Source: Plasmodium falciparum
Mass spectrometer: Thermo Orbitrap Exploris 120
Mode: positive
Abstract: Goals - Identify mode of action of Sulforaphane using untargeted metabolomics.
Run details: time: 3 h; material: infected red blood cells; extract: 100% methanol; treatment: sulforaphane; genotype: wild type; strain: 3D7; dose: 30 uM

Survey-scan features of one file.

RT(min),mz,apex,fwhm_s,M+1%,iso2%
20.30,74.096,8.7e5,9,-,-
20.37,340.246,4.5e5,19,-,-
20.40,171.149,7.2e5,26,-,-
20.44,162.149,1.9e6,6,-,-
20.46,144.982,2.9e6,22,-,-
20.49,74.096,8.4e5,12,-,-
20.59,88.076,1.1e6,25,-,-
20.61,209.165,6.6e5,15,14,-
20.61,340.246,4.3e5,18,-,-
20.67,209.165,6.2e5,14,15,-
20.69,146.980,1.2e6,7,-,-
20.73,75.613,1.3e6,6,-,-
20.73,104.107,3.9e5,8,-,-
20.75,340.246,4.3e5,24,45,-
20.76,162.149,2.3e6,20,-,-
20.76,88.076,1.0e6,14,-,-
20.76,227.168,4.6e5,28,-,-
20.78,74.096,8.3e5,17,-,-
20.84,162.149,2.2e6,4,-,-
